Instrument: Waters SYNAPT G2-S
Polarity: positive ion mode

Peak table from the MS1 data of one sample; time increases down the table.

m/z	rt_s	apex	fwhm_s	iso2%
343.2979	1035	1.0e3	29	-
341.3517	1035	1.0e3	103	-
283.1726	1035	9.7e2	20	-
268.9739	1035	8.2e2	29	-
737.6365	1035	6.6e2	41	-
745.5370	1035	6.2e2	34	-
835.5890	1035	6.0e2	45	-
830.6620	1035	6.0e2	103	-
235.1814	1035	5.4e2	69	-
846.7500	1035	4.6e2	110	-
663.6206	1035	3.8e2	61	-
550.4850	1035	3.7e2	36	-
247.1836	1038	1.9e3	377	-
283.2625	1038	1.0e3	242	-
816.6423	1038	8.7e2	42	-
239.1483	1038	7.9e2	230	-
326.9697	1038	7.1e2	37	-
751.5240	1038	6.4e2	98	-
264.1962	1038	6.0e2	86	-
740.4612	1038	5.8e2	74	-
830.6759	1038	4.8e2	50	-
328.9645	1038	3.9e2	57	-
764.2132	1042	1.1e3	118	-
801.6204	1042	9.6e2	37	-
710.1946	1042	8.4e2	61	-
297.2168	1042	8.3e2	254	-
112.1121	1042	6.4e2	98	-
445.1162	1042	6.2e2	128	-
320.2928	1042	6.1e2	103	-
382.2532	1042	6.0e2	143	-
221.1381	1042	5.9e2	128	-
289.1407	1042	5.8e2	54	-
194.1172	1042	5.1e2	65	-
281.1894	1042	5.0e2	57	-
149.0602	1042	4.8e2	115	-
570.4530	1042	4.5e2	37	-
590.4253	1042	4.3e2	66	-
227.2000	1047	8.1e2	242	-
644.4910	1047	7.9e2	86	-
181.1332	1047	7.4e2	196	-
584.4712	1047	7.3e2	91	-
804.6450	1047	6.5e2	118	-
284.2931	1047	4.6e2	29	-
638.6076	1047	4.1e2	66	-
391.3402	1047	3.9e2	54	-
519.1363	1050	1.1e3	172	-
170.1365	1050	8.5e2	218	-
261.1953	1050	7.9e2	123	-
212.1643	1050	7.5e2	279	-
842.6611	1050	6.9e2	45	-
399.3551	1050	6.5e2	37	-
787.6227	1050	6.5e2	22	-
147.0657	1050	5.9e2	106	-
813.5993	1050	5.5e2	22	-
207.1485	1050	5.4e2	206	-
245.1500	1050	5.2e2	41	-
575.4939	1050	4.8e2	32	-
311.2939	1055	1.1e3	103	-
539.1606	1055	8.9e2	184	-
788.5984	1055	8.8e2	184	-
186.1853	1055	8.7e2	172	-
794.7147	1055	7.9e2	25	-
179.1183	1055	5.7e2	123	-
182.1729	1055	5.2e2	29	-
277.1934	1055	5.0e2	37	-
640.5348	1055	4.4e2	25	-
250.1895	1055	4.0e2	49	-
793.6679	1055	3.6e2	61	-
750.5168	1059	1.4e3	69	-
689.1872	1059	1.1e3	24	-
843.6673	1059	9.5e2	42	-
668.6091	1059	8.6e2	61	-
614.4828	1059	6.2e2	37	-
844.6931	1059	6.1e2	61	-
253.1913	1059	5.9e2	37	-
358.0717	1059	5.8e2	25	-
792.6957	1059	5.6e2	41	-
502.3722	1059	4.9e2	54	-
315.1800	1059	4.8e2	36	-
489.3161	1059	4.4e2	36	-
343.9925	1059	4.4e2	45	-
359.0642	1059	4.2e2	61	-
578.1238	1059	4.1e2	34	-
536.1629	1064	6.2e3	319	-
614.1774	1064	1.8e3	201	-
227.1790	1064	1.1e3	53	-
831.6640	1064	7.2e2	106	-
262.1800	1064	5.5e2	74	-
279.2051	1064	5.1e2	57	-
600.4732	1064	5.0e2	15	-
665.4577	1067	7.9e2	111	-
318.2788	1067	6.9e2	132	-
328.2074	1067	6.7e2	103	-
752.6395	1067	5.8e2	37	-
264.1960	1067	5.2e2	64	-
208.1326	1067	5.0e2	53	-
841.6779	1067	4.7e2	61	-
223.1440	1067	4.4e2	32	-
212.2024	1067	4.3e2	42	-
835.7549	1067	3.3e2	32	-
